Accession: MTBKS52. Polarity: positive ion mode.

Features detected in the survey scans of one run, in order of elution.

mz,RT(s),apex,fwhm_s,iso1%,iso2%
537.918,1064,4.8e1,7,-,-
586.542,1065,8.6e1,6,-,-
484.498,1065,5.0e1,4,-,-
482.454,1065,4.1e1,5,-,-
798.766,1065,3.0e1,6,-,-
477.416,1065,2.3e1,5,-,-
589.550,1065,9.6e1,5,-,-
561.519,1065,7.6e1,4,-,-
535.500,1065,7.0e1,9,-,-
764.758,1065,4.8e1,3,-,-
539.539,1066,8.2e1,9,-,-
657.607,1066,8.2e1,5,-,-
523.499,1066,6.5e1,4,-,-
518.470,1066,5.4e1,5,-,-
703.683,1066,8.3e1,6,-,-
101.072,1067,8.8e1,8,-,-
682.646,1067,7.1e1,4,-,-
528.552,1067,3.9e1,4,-,-
706.703,1068,9.9e1,4,-,-
510.501,1068,9.8e1,5,-,-
103.956,1068,6.0e1,6,-,-
121.960,1070,8.6e1,2,-,-
103.508,1070,8.6e1,2,-,-
139.925,1070,4.6e1,3,-,-
108.963,1070,3.3e1,5,-,-
163.996,1071,4.8e1,5,-,-
127.972,1071,2.9e1,7,-,-
110.520,1072,5.7e1,9,-,-
272.911,1072,3.3e1,3,-,-
122.969,1072,1.9e1,7,-,-
328.882,1073,5.9e1,2,-,-
463.734,1073,2.5e1,7,-,-
370.812,1073,2.2e1,5,-,-
173.970,1074,3.7e1,3,-,-
109.020,1074,2.6e1,6,-,-
294.867,1074,7.1e1,5,-,-
145.929,1075,2.9e1,4,-,-
400.790,1075,2.1e1,6,-,-
169.979,1075,7.1e1,5,-,-
299.909,1075,5.7e1,5,-,-
491.718,1075,1.1e1,4,-,-
318.804,1076,3.2e1,4,-,-
124.956,1076,9.2e0,5,-,-
159.972,1076,1.0e2,9,-,-
184.990,1076,5.0e1,4,-,-
153.984,1076,3.0e1,7,-,-
180.988,1076,2.3e1,4,-,-
361.810,1077,2.3e1,3,-,-
105.957,1077,1.3e1,3,-,-
644.622,1077,2.0e1,5,-,-
144.986,1078,6.9e1,8,-,-
646.634,1078,1.6e1,5,-,-
210.930,1078,4.8e1,7,-,-
338.848,1079,6.6e1,7,-,-
152.998,1079,2.3e1,3,-,-
133.966,1079,2.3e1,4,-,-
533.720,1079,2.2e1,4,-,-
125.966,1079,1.6e1,5,-,-
125.475,1079,3.1e1,5,-,-
134.481,1079,2.4e1,3,-,-
386.837,1080,6.7e1,3,-,-
452.773,1080,1.0e1,3,-,-
385.833,1080,7.0e1,4,-,-
156.976,1080,4.0e1,6,-,-
110.518,1080,3.2e1,4,-,-
186.466,1080,1.8e1,4,-,-
127.457,1080,1.6e1,7,-,-
103.962,1080,1.4e1,8,-,-
693.610,1081,1.7e1,4,-,-
305.874,1081,6.2e1,10,-,-
165.454,1081,6.1e1,9,-,-
418.817,1081,1.3e1,4,-,-
561.691,1081,9.3e0,3,-,-
369.778,1082,1.4e1,3,-,-
142.969,1082,8.9e1,21,-,-
114.970,1082,8.7e1,16,-,-
236.952,1082,2.6e1,4,-,-
230.897,1082,1.7e1,7,-,-
569.681,1082,1.6e1,4,-,-
104.956,1082,1.3e1,5,-,-
654.630,1082,1.2e1,5,-,-
350.872,1083,2.6e1,4,-,-
521.672,1083,1.5e1,6,-,-
621.626,1083,8.1e0,4,-,-
414.748,1084,6.9e1,3,-,-
112.017,1084,4.3e1,6,-,-
244.883,1084,2.6e1,8,-,-
126.972,1084,2.3e1,7,-,-
488.737,1084,1.7e1,6,-,-
420.798,1084,1.0e1,3,-,-
159.974,1084,1.0e2,12,-,-
148.980,1084,1.2e1,3,-,-
408.789,1085,3.9e1,3,-,-
363.783,1085,2.7e1,4,-,-
125.964,1085,1.5e1,4,-,-
254.864,1085,1.3e1,5,-,-
124.961,1085,1.0e1,4,-,-
112.960,1086,3.4e1,3,-,-
336.870,1086,3.1e1,3,-,-
445.756,1086,1.4e1,4,-,-
